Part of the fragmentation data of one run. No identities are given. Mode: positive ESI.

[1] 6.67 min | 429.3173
#m/z;RelativeIntensity
133.0845;2.4
151.1485;2.4
239.1793;4.5
324.3353;2.4
341.3017;2.6
357.2453;2.3
393.3423;3.6
394.3599;2.5
411.3430;2.6
411.3680;2.6
412.3545;3.7
427.3038;4.1
427.3414;3.3
429.3164;100.0

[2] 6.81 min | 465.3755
#m/z;RelativeIntensity
89.0606;22.7
125.1296;11.0
127.1445;8.1
133.0822;26.7
177.1064;16.2
184.2119;9.2
221.1308;11.8
271.2497;16.4
283.1740;58.4
284.1826;11.6
421.3586;7.9
427.3166;10.0
463.3069;14.0
465.3723;100.0

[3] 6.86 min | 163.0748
#m/z;RelativeIntensity
104.9830;11.1
105.0353;30.6
106.0264;8.0
163.0719;100.0

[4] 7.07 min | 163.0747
#m/z;RelativeIntensity
105.0340;100.0
108.8729;13.9

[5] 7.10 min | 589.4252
#m/z;RelativeIntensity
95.0900;4.0
173.1205;4.2
188.0830;3.3
199.1369;3.3
261.0827;3.8
337.0978;5.2
361.1800;3.4
373.2280;3.5
377.3137;3.9
393.3311;3.8
411.3578;7.7
524.2936;3.3
587.3690;5.8
589.4304;100.0

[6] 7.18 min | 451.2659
#m/z;RelativeIntensity
121.0995;42.4
209.0491;45.0
372.3366;37.1
399.3188;41.1
417.3447;58.3
430.3754;43.7
431.2808;43.1
431.3105;66.9
432.3356;37.7
435.3331;64.9
435.3693;45.7
449.2028;71.5
449.2580;100.0
449.3490;86.1

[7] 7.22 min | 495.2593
#m/z;RelativeIntensity
87.0470;4.0
135.0987;2.9
205.1642;3.1
269.1464;2.8
273.2607;2.6
299.2452;2.6
327.0676;6.8
383.1270;11.7
384.1356;3.1
439.1943;21.4
440.1929;3.9
493.2834;8.2
493.3192;17.3
495.2533;100.0

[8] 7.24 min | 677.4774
#m/z;RelativeIntensity
297.2396;2.4
325.1859;5.6
337.0496;4.0
337.1046;52.1
338.0787;3.1
338.1064;6.8
364.9875;2.5
365.0561;2.8
365.1336;94.2
366.1386;17.9
379.2792;3.0
675.3631;4.2
675.4606;6.8
677.4801;100.0

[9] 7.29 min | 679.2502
#m/z;RelativeIntensity
233.0817;2.5
337.1025;45.3
338.1124;3.8
339.1128;2.9
365.0296;3.9
365.1331;100.0
366.1335;19.8
367.1450;5.3
513.4411;3.2
514.4293;3.9
663.3887;2.8
677.2344;3.6
677.3746;2.7
677.4637;11.0

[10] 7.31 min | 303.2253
#m/z;RelativeIntensity
95.0863;8.2
145.0823;11.8
146.9507;2.9
173.1381;8.3
180.0827;8.0
201.1618;9.6
261.1148;7.5
265.2539;4.1
287.1553;7.0
303.2238;100.0

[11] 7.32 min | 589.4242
#m/z;RelativeIntensity
233.0744;15.2
309.0569;6.7
323.2468;6.1
396.2106;6.6
411.3452;9.4
518.1308;6.0
544.4532;7.0
572.4226;7.0
586.3649;6.4
587.2584;12.3
587.2920;14.1
587.3556;8.3
587.4041;6.4
589.4272;100.0

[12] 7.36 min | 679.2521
#m/z;RelativeIntensity
163.0671;2.0
337.0182;1.9
337.1005;32.9
338.1049;12.0
365.1336;100.0
366.0754;3.0
366.1349;18.2
483.3177;2.0
513.4279;2.3
676.4832;2.3
677.2330;5.1
677.3594;2.1
677.4365;5.6
677.5204;1.9

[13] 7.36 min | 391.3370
#m/z;RelativeIntensity
103.0395;8.7
133.0941;10.5
134.0731;10.9
161.1342;9.6
177.0867;10.9
177.1062;27.0
185.0574;10.5
195.0587;9.1
195.1246;46.3
208.1804;9.2
233.1220;11.4
350.1697;8.7
369.1831;8.9
391.3367;100.0

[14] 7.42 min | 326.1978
#m/z;RelativeIntensity
152.8162;12.8
163.1391;17.3
177.1143;15.7
177.1541;15.7
205.1998;29.6
211.1758;15.4
280.2692;12.3
290.2473;12.3
291.2541;13.6
310.3159;13.3
311.2845;14.4
311.2982;18.3
324.2843;13.6
326.2014;100.0

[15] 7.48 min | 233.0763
#m/z;RelativeIntensity
124.0616;2.1
131.9608;1.8
175.1141;1.5
233.0757;100.0

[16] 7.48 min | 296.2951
#m/z;RelativeIntensity
93.0574;7.0
97.0963;5.4
112.0896;6.0
125.1001;7.9
147.1131;9.2
169.1024;7.4
179.0818;7.8
211.1254;6.7
257.2546;5.7
277.1376;5.5
277.1661;7.4
277.2206;11.5
278.1361;8.4
296.2950;100.0

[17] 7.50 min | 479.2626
#m/z;RelativeIntensity
163.0673;6.3
187.1424;4.0
193.0996;4.2
195.0964;4.8
199.0996;5.0
200.1471;4.4
267.1583;5.7
323.2152;4.1
368.3415;4.6
423.1922;8.2
463.3285;5.2
477.2690;6.1
477.3367;4.4
479.2594;100.0

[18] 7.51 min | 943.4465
#m/z;RelativeIntensity
179.0702;5.1
259.0137;5.3
259.0400;4.4
315.0936;12.1
316.0853;5.7
337.1092;4.9
433.2822;6.9
471.1659;5.3
545.2511;10.1
601.1952;13.4
601.3077;100.0
602.3088;38.4
603.2850;4.9
941.6529;4.3

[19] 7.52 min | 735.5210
#m/z;RelativeIntensity
163.1166;26.8
177.0477;32.8
193.1096;27.2
195.1248;26.4
263.1360;37.9
337.1099;100.0
341.3080;25.5
363.1290;25.1
365.1386;34.0
366.1445;41.7
395.2383;38.3
423.2616;30.6
670.9757;27.7
733.4945;60.0

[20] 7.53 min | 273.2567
#m/z;RelativeIntensity
93.0732;26.3
149.1342;89.7
163.1368;78.2
164.1545;34.0
176.1559;16.0
191.1777;100.0
203.1704;34.0
205.1483;17.3
217.1859;16.0
218.1926;64.1
225.0386;38.4
225.1925;7.1
233.1427;34.0
254.1872;48.7

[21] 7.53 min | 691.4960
#m/z;RelativeIntensity
97.0979;1.8
141.0818;1.8
165.0587;1.8
245.1391;1.6
261.1100;2.4
267.1562;2.1
337.0981;3.3
339.1122;1.6
365.1348;3.4
419.2465;1.7
526.3679;1.7
689.3923;2.4
689.4957;3.0
691.4960;100.0

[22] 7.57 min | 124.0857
#m/z;RelativeIntensity
81.0343;20.9
124.0870;100.0

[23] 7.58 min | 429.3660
#m/z;RelativeIntensity
85.0687;12.0
95.0848;14.4
149.1050;12.5
162.1358;13.1
163.1468;13.6
185.1314;13.3
188.1628;13.6
212.1335;11.5
227.1681;13.8
271.2081;19.5
393.3354;26.4
411.3596;53.6
427.3321;35.7
429.3678;100.0

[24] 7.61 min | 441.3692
#m/z;RelativeIntensity
121.1051;33.5
137.1372;31.3
175.1429;34.9
205.1954;30.8
217.1940;43.2
219.1800;37.0
219.2124;44.9
345.2853;30.3
405.3521;91.6
406.3594;63.0
423.3561;100.0
424.3505;37.3
424.3716;30.3
439.3218;90.8

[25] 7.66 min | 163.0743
#m/z;RelativeIntensity
105.0323;100.0
126.0997;52.1

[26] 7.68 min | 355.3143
#m/z;RelativeIntensity
95.0853;26.6
105.0567;23.0
125.1295;20.2
127.0832;31.0
131.0860;25.4
165.1377;19.0
177.1554;25.8
179.1437;20.2
186.1520;27.8
314.2217;21.8
331.2885;19.4
333.3289;21.4
353.2743;24.2
355.3185;100.0

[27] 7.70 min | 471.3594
#m/z;RelativeIntensity
190.0839;5.1
203.1060;5.9
247.2086;5.0
261.1082;20.3
277.2918;5.1
281.2288;5.5
359.2538;5.2
423.3282;6.6
424.3193;5.5
439.3000;6.7
453.3196;5.7
469.3055;19.1
469.3494;6.8
471.3650;100.0

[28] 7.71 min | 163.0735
#m/z;RelativeIntensity
104.9943;13.2
105.0382;56.9
109.1037;23.7
135.0809;19.3
145.0466;26.4
163.0725;100.0

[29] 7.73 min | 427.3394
#m/z;RelativeIntensity
95.0497;7.4
153.1010;7.6
162.1331;7.2
170.1563;7.4
189.1709;6.4
191.1747;9.2
200.1470;8.0
207.1837;7.1
229.1964;8.5
295.2296;6.2
343.1965;6.5
407.2928;7.0
425.3425;22.0
427.3412;100.0

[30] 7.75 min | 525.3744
#m/z;RelativeIntensity
109.0985;3.6
195.1046;5.3
239.1176;3.8
251.0546;5.5
267.1294;3.7
274.1653;4.3
313.2770;3.8
319.2598;3.7
338.3539;3.8
369.3001;5.5
387.2463;4.3
523.2659;8.0
523.3566;65.4
525.3718;100.0

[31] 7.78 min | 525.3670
#m/z;RelativeIntensity
121.0951;5.5
123.1143;9.1
149.1251;11.3
199.1520;7.8
210.1203;6.5
225.1527;6.6
235.1799;5.9
247.1525;5.6
251.0568;6.3
271.1326;7.2
523.2430;6.6
523.3026;34.1
523.3628;100.0
525.3712;48.4

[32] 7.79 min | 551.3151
#m/z;RelativeIntensity
289.2595;3.1
311.2753;3.2
319.1293;4.5
320.2960;3.1
397.1809;3.4
450.2601;4.5
451.2473;5.1
477.2193;3.6
495.2634;6.3
535.3945;4.0
535.5226;3.5
549.3332;8.0
549.3606;11.2
551.3212;100.0

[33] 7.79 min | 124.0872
#m/z;RelativeIntensity
123.0988;16.0
124.0651;12.9
124.0875;100.0

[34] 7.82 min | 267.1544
#m/z;RelativeIntensity
248.1661;15.5
249.1545;40.0
265.2426;19.7
267.1555;100.0

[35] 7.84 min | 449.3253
#m/z;RelativeIntensity
167.0667;7.8
209.1199;7.7
210.9959;6.3
295.2254;6.2
303.2309;16.3
333.2339;5.6
343.3295;5.4
407.2384;5.6
413.3329;7.9
429.2893;6.6
430.1990;7.4
447.2405;6.3
447.3119;16.7
449.3231;100.0

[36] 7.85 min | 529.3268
#m/z;RelativeIntensity
151.0730;17.7
195.0643;47.8
227.0974;24.2
245.1369;24.4
250.9646;17.7
251.0543;71.8
252.0589;19.8
269.0681;98.6
325.1232;100.0
326.1326;35.9
353.1960;30.0
381.1890;90.9
382.1870;17.5
510.3647;17.5

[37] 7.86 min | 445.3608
#m/z;RelativeIntensity
95.0859;100.0
106.0534;49.4
135.1156;59.9
153.0960;51.3
233.0725;49.4
251.1649;77.8
273.1910;48.8
315.0914;55.6
367.3414;55.6
389.1581;60.5
427.3546;53.1
428.3679;57.4
443.2930;54.3
443.3425;86.4

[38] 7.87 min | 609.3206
#m/z;RelativeIntensity
117.0977;9.8
240.1423;9.6
255.1730;11.5
279.2276;12.2
297.2329;11.2
348.0735;11.9
369.0943;10.2
371.2438;9.8
409.3433;15.6
421.3517;10.9
508.2885;11.9
553.2580;17.1
553.2892;19.3
609.3234;100.0

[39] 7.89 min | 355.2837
#m/z;RelativeIntensity
111.1165;44.7
153.1302;78.7
188.0954;46.8
223.2084;67.0
227.1760;59.6
279.1564;68.1
279.2390;53.2
313.2866;76.6
331.2596;57.4
331.2991;100.0
332.3121;60.6
335.3206;56.4
352.7712;47.9
353.3158;79.8

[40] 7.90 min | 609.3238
#m/z;RelativeIntensity
200.1335;8.9
210.0865;10.2
269.2154;8.9
279.1578;8.2
299.2250;9.6
369.1215;8.7
383.2601;9.4
497.2028;10.2
553.2571;17.5
554.2659;10.4
592.4448;8.9
607.3698;16.3
607.4148;8.5
609.3186;100.0

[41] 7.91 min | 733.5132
#m/z;RelativeIntensity
115.0618;2.7
172.1317;2.6
185.1291;2.6
226.0872;2.7
337.1030;2.5
393.1912;3.2
422.3685;2.5
439.2493;2.5
729.4105;3.0
731.3972;4.3
731.4448;10.1
731.5183;5.1
731.6872;2.7
733.5100;100.0

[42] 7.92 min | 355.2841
#m/z;RelativeIntensity
95.0867;100.0
165.1261;73.4
239.2348;96.2
241.1184;77.2
255.1886;73.4
259.1707;58.2
261.1987;51.9
269.2336;83.5
314.2897;54.4
321.2899;49.3
321.3166;62.0
337.3128;75.9
352.7135;53.2
353.2921;64.5

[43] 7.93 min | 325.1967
#m/z;RelativeIntensity
152.9982;4.5
158.0121;4.5
164.1533;5.1
203.1763;2.6
208.1461;4.2
265.2538;3.7
269.1458;4.8
270.1212;2.7
273.9448;3.1
275.2003;2.5
296.2078;2.9
313.2640;3.1
323.1993;5.2
325.1976;100.0

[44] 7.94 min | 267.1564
#m/z;RelativeIntensity
99.1155;100.0
127.0721;78.1
265.1157;79.7

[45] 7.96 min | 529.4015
#m/z;RelativeIntensity
95.0836;4.5
110.1072;5.0
133.0945;5.3
219.1731;5.5
229.1470;4.8
251.0532;5.4
295.1178;4.6
323.1494;6.9
467.3068;6.1
467.3518;11.6
468.3615;7.9
510.4393;4.9
526.3907;4.4
529.4078;100.0

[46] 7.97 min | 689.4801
#m/z;RelativeIntensity
87.0402;9.5
103.0783;8.8
171.0656;7.7
217.0737;8.0
261.0633;10.4
378.2664;9.6
445.2233;9.7
482.1760;7.7
687.2032;8.4
687.3470;9.5
687.4349;38.0
687.5115;26.5
687.6141;9.2
689.4794;100.0

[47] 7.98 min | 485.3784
#m/z;RelativeIntensity
107.9880;2.7
165.1021;4.1
171.1079;3.6
193.0876;3.3
197.1201;4.9
239.1705;3.0
243.0225;3.8
251.0821;4.0
403.2909;4.9
466.3010;3.3
469.4110;3.6
482.3647;3.6
483.3319;3.3
485.3796;100.0

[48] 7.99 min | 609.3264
#m/z;RelativeIntensity
133.0860;9.6
165.1392;9.2
211.2417;8.3
267.1195;8.0
361.1249;9.7
509.3148;8.1
551.2755;9.2
553.2246;8.9
564.3964;9.2
594.3719;7.8
607.1965;8.8
607.2570;7.8
607.3419;100.0
609.3279;60.5

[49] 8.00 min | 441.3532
#m/z;RelativeIntensity
111.1074;3.9
165.1395;3.1
213.1693;4.2
225.1344;3.2
235.1618;4.8
251.1665;4.6
383.3074;3.8
404.3428;3.3
421.3696;6.9
422.3614;3.7
425.3430;9.6
439.3043;3.9
439.3504;5.5
441.3544;100.0

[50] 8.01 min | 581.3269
#m/z;RelativeIntensity
133.0702;40.5
173.1023;65.5
209.1118;31.5
211.1291;35.5
214.1352;34.0
269.0637;42.5
283.2502;37.0
283.2699;42.0
284.2647;37.0
357.2892;34.0
358.2711;54.5
578.3895;100.0
579.3442;43.5
579.3865;95.0

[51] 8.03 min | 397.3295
#m/z;RelativeIntensity
81.0654;30.5
131.0875;31.6
146.0892;26.8
160.1318;34.7
165.1655;44.2
174.1339;27.4
205.1586;28.4
217.1196;34.2
242.1843;43.7
267.2680;34.7
297.2494;38.9
319.3509;32.6
395.2979;37.9
395.3598;100.0

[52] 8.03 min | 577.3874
#m/z;RelativeIntensity
157.1267;5.0
262.9787;5.3
295.2245;5.6
309.2731;5.8
313.1854;4.6
337.0934;11.3
338.0966;5.3
357.2585;44.5
358.2618;8.4
437.1881;5.9
437.2226;10.9
575.3937;12.9
575.4290;9.7
577.3845;100.0

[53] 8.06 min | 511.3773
#m/z;RelativeIntensity
123.1083;23.4
189.1357;34.7
189.1631;63.2
190.1738;50.9
201.1601;52.4
203.1810;54.5
235.1669;31.1
244.2233;25.4
249.1827;33.5
263.2088;24.9
451.3624;25.8
453.3725;26.6
509.3707;43.4
511.3698;100.0

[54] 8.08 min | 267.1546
#m/z;RelativeIntensity
95.0882;100.0
137.0961;82.3
219.2121;77.4
233.1425;51.6
249.1466;90.3
250.1492;67.7
265.1173;38.7

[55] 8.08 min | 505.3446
#m/z;RelativeIntensity
95.0528;4.7
161.1325;4.5
166.0934;7.5
166.1136;5.6
183.1143;5.6
267.0776;4.4
292.6910;6.7
305.2386;4.5
441.1826;4.8
461.3179;8.4
465.3892;4.9
467.4093;4.7
503.3435;6.9
505.3460;100.0

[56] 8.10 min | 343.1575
#m/z;RelativeIntensity
105.0274;9.9
117.8808;2.5
163.0404;18.7
163.0750;100.0
163.1335;2.8
164.0724;8.2
209.1179;9.5
323.2705;8.5
341.1951;2.2
341.2629;13.2

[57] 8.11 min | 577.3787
#m/z;RelativeIntensity
141.0992;9.5
167.0110;9.6
211.0169;14.8
257.0274;15.3
337.1068;11.9
357.2605;29.3
358.2556;13.4
365.1215;12.7
367.1415;10.3
437.2260;19.5
574.3899;10.1
575.4228;19.3
575.4753;11.0
577.3787;100.0

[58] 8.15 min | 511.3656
#m/z;RelativeIntensity
125.0017;72.0
133.0858;40.4
142.1694;44.7
177.0939;42.9
185.1851;64.6
187.0398;41.6
229.2185;42.9
231.0585;100.0
267.2702;37.9
325.3014;47.2
371.2371;41.6
497.3983;39.1
508.3912;62.1
509.3539;87.0

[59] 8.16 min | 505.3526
#m/z;RelativeIntensity
97.0615;17.2
128.1010;12.8
133.0765;15.6
153.0796;19.4
161.0823;17.8
229.1125;15.9
267.1633;18.1
313.2737;14.4
377.3325;13.1
435.9905;15.6
463.3079;13.1
467.3059;13.1
503.4007;20.9
505.3463;100.0

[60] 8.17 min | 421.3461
#m/z;RelativeIntensity
81.0678;29.2
93.0648;15.4
119.0878;22.5
147.1002;15.6
175.1416;15.2
180.9886;24.4
209.0636;15.2
217.1510;16.3
229.1989;19.2
237.0650;17.5
277.2216;14.5
283.2166;15.2
311.2435;16.6
421.3427;100.0

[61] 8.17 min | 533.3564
#m/z;RelativeIntensity
113.0642;4.1
123.0547;5.2
181.1034;4.9
235.0351;5.9
263.1106;4.4
265.1750;5.2
293.0712;7.2
313.2380;27.1
314.2191;8.5
375.1710;4.5
393.1998;14.6
470.3177;4.2
531.3765;9.9
533.3545;100.0

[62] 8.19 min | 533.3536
#m/z;RelativeIntensity
119.0887;5.4
193.1617;6.3
210.1296;5.0
283.2483;5.6
291.2102;5.6
313.1511;9.2
313.2356;14.8
314.2378;5.7
325.2362;5.0
376.1910;7.3
393.1950;21.0
531.3074;7.1
531.3848;33.0
533.3602;100.0

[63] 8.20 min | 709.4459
#m/z;RelativeIntensity
236.1487;35.9
323.0827;70.4
325.1923;37.2
339.2475;39.5
357.2449;43.0
365.1214;39.5
401.2898;86.5
402.3025;39.5
445.3053;80.2
447.3246;39.0
706.3795;65.9
707.3867;100.0
707.4559;42.6
707.5301;46.2

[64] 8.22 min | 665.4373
#m/z;RelativeIntensity
117.0912;8.6
203.1238;6.0
323.0711;13.8
339.2321;7.0
339.2471;7.6
357.2537;17.5
358.2622;10.6
383.2690;5.8
401.2774;28.2
402.2904;5.7
463.2073;6.4
663.4332;11.1
663.4615;8.0
665.4377;100.0

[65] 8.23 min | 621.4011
#m/z;RelativeIntensity
234.1568;9.9
247.1536;10.5
279.0548;9.9
293.1270;11.5
331.9476;15.8
357.2596;73.5
358.2477;18.0
358.2725;13.8
419.2111;13.1
459.3093;10.5
483.2668;11.4
618.3973;10.5
619.3612;18.2
621.4094;100.0

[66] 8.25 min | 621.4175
#m/z;RelativeIntensity
199.1381;26.6
279.0584;27.3
295.2209;38.2
299.1521;22.5
319.2417;20.1
357.2569;100.0
358.2637;36.2
405.3719;20.1
437.2214;29.3
463.3690;23.5
474.2220;23.5
523.4103;20.5
619.4165;24.6
619.4465;28.0

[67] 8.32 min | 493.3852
#m/z;RelativeIntensity
101.0237;16.6
109.1049;24.6
110.1021;16.3
187.1581;16.0
207.0863;16.6
209.1330;28.3
235.1235;49.5
307.2121;16.9
475.3175;32.6
475.3917;22.5
476.4505;17.8
491.3216;25.9
491.3611;69.5
493.3850;100.0

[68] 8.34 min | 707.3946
#m/z;RelativeIntensity
101.0914;4.8
115.0712;4.4
117.0910;19.9
175.1292;17.9
233.1757;17.1
262.1842;4.3
291.2089;11.8
357.2623;13.5
401.2848;6.9
651.3372;7.5
687.4641;4.8
689.4600;4.7
705.4602;5.4
707.4003;100.0

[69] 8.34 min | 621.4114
#m/z;RelativeIntensity
111.0782;13.2
279.0642;14.3
281.2106;13.8
313.2422;21.2
314.2051;15.1
323.1072;16.0
357.2027;23.3
357.2559;100.0
358.2668;19.9
437.2207;25.1
438.2559;19.9
619.3915;14.2
619.4500;32.4
619.5009;17.9

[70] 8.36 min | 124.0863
#m/z;RelativeIntensity
123.0856;8.1
124.0521;10.8
124.0864;100.0

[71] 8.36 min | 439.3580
#m/z;RelativeIntensity
98.9759;35.6
163.1086;54.4
179.1162;46.9
187.1456;42.5
191.1812;78.1
220.1815;41.3
225.1155;41.3
229.1647;50.0
233.1712;54.4
301.2048;36.9
401.2713;36.3
421.3333;100.0
437.2823;35.6
437.3321;81.2

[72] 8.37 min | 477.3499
#m/z;RelativeIntensity
97.0593;6.7
157.0751;8.3
177.0941;8.0
183.1886;6.4
287.2574;6.8
294.9866;6.1
307.1422;6.1
349.1814;10.2
360.1728;6.2
435.3268;8.1
438.2224;6.1
455.3559;5.9
475.3438;6.1
477.3557;100.0

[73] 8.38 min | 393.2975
#m/z;RelativeIntensity
113.1280;6.3
145.1094;2.4
149.0221;72.5
150.0282;9.9
153.1569;2.2
167.0336;22.7
168.0321;3.9
221.2416;2.4
231.2107;2.4
239.1921;2.2
279.1626;6.2
281.1617;2.7
391.2982;2.9
393.2946;100.0

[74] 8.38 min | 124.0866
#m/z;RelativeIntensity
123.0355;3.4
123.0559;13.0
124.0551;6.6
124.0883;100.0

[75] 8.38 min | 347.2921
#m/z;RelativeIntensity
151.0983;100.0
207.2123;98.4
274.2479;32.3
328.2007;79.0
329.3287;62.9
331.3180;79.0

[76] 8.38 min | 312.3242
#m/z;RelativeIntensity
149.0621;88.5
155.1089;65.5
167.1039;54.1
170.1494;78.6
181.8634;31.1
187.1507;86.9
207.1147;100.0
257.2220;52.4
295.1574;60.6
310.3283;47.5

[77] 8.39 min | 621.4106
#m/z;RelativeIntensity
229.9249;7.7
233.0466;7.7
233.0776;25.8
235.0201;7.8
269.2090;7.5
279.0612;12.4
295.1943;8.5
313.2288;24.9
321.2353;11.1
357.2660;33.9
375.1942;8.3
618.4658;9.1
619.4777;16.3
621.4109;100.0

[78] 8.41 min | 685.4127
#m/z;RelativeIntensity
223.0230;26.1
225.0380;27.9
248.9997;59.6
267.0136;31.1
269.0183;22.8
295.0101;49.6
297.0229;100.0
315.0316;64.4
425.1357;27.8
481.1879;30.2
483.2149;36.4
611.3350;22.8
613.3539;38.5
614.3373;20.2

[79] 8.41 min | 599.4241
#m/z;RelativeIntensity
101.0600;17.9
133.0865;18.8
183.0312;16.2
187.0379;16.9
229.2173;21.9
230.2218;14.4
254.2522;15.3
259.0351;15.5
269.2113;27.5
327.1926;24.9
371.2373;15.3
578.4572;13.9
597.3956;17.2
599.4214;100.0

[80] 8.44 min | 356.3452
#m/z;RelativeIntensity
81.0487;13.0
101.0403;10.4
179.1773;12.0
193.1494;10.2
211.2331;6.9
229.1876;10.2
263.2277;11.0
303.3105;8.6
313.2668;8.8
331.2991;4.1
337.3564;7.5
354.2841;11.2
356.3473;100.0

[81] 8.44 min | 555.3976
#m/z;RelativeIntensity
109.1027;24.0
119.0749;21.7
155.0998;19.3
179.0415;27.7
218.2069;22.3
229.2166;26.7
273.2339;47.7
296.2106;28.0
297.2394;20.7
320.3068;22.7
384.2373;19.0
415.2119;19.0
441.3307;19.7
555.3920;100.0

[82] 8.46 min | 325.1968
#m/z;RelativeIntensity
81.0740;4.6
97.0561;5.6
119.0852;7.2
231.2121;4.9
241.1878;8.6
256.2238;3.1
285.8543;1.7
306.2645;3.8
325.1960;100.0

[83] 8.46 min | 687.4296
#m/z;RelativeIntensity
179.0300;23.2
225.0354;20.1
249.0014;29.4
267.0059;25.3
269.0208;23.5
297.0234;100.0
313.0127;37.0
315.0321;34.9
316.0198;18.3
371.0990;28.1
427.1630;37.8
483.2283;28.6
557.2801;23.5
613.3621;42.4

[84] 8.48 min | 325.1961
#m/z;RelativeIntensity
209.0777;4.8
265.1421;5.7
323.1424;3.9
325.1987;100.0

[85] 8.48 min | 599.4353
#m/z;RelativeIntensity
98.9777;10.0
134.0877;10.3
185.1900;12.3
191.1696;8.8
229.2187;10.0
245.1322;9.5
274.2461;8.8
298.2539;8.5
311.1712;8.5
329.1636;10.0
585.3187;8.9
592.7671;8.8
597.4566;24.2
599.4280;100.0

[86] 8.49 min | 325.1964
#m/z;RelativeIntensity
107.0439;7.1
129.0571;7.6
138.9984;5.9
191.1686;6.9
251.1747;7.7
269.1150;7.3
270.2372;6.6
277.1716;2.9
323.2013;2.9
325.1969;100.0

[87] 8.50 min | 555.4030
#m/z;RelativeIntensity
111.0811;9.2
133.0793;13.8
185.1819;10.2
229.2112;12.4
249.1836;7.7
273.2398;17.5
278.2179;8.8
317.1768;7.8
327.1727;8.0
371.2423;9.6
467.2984;7.8
511.2542;7.8
534.4681;9.9
555.4020;100.0

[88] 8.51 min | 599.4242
#m/z;RelativeIntensity
94.9042;57.1
117.0828;57.1
125.1040;74.1
126.0649;55.3
172.0912;67.8
183.1801;55.3
225.1693;52.7
229.1980;74.1
259.1846;73.2
409.3289;59.8
411.3492;100.0
511.3691;56.2
597.4117;85.7
597.4736;66.0

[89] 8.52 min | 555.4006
#m/z;RelativeIntensity
99.0790;6.2
99.1195;5.6
117.0973;7.3
163.1334;4.8
185.1558;5.7
185.1859;6.9
229.2048;12.1
273.2368;9.6
278.1852;4.7
283.1735;5.3
473.3404;4.9
505.3592;6.2
553.4409;14.8
555.4009;100.0

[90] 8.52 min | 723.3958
#m/z;RelativeIntensity
199.1254;6.7
272.1559;5.7
327.1764;5.7
368.3496;4.5
439.3221;4.8
481.1006;5.1
520.3367;4.8
537.1262;6.1
611.2533;5.0
667.3262;14.2
668.3312;9.3
721.4028;11.7
721.5180;6.8
723.3900;100.0

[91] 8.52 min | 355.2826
#m/z;RelativeIntensity
150.0880;19.3
155.1807;77.1
199.1396;66.2
211.1868;51.8
242.1828;38.5
279.3027;100.0
308.8770;16.9
335.3252;26.5
339.2957;36.1
353.2690;62.6
353.3033;62.6

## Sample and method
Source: Homo sapiens
MS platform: maXis
Preparation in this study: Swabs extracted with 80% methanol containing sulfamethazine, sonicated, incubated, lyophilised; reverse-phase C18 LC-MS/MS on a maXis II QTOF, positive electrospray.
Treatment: decomposition of donor body outdoors
Clinical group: deceased
Material: skin swab
Method: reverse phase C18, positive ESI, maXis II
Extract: 80% methanol
Title: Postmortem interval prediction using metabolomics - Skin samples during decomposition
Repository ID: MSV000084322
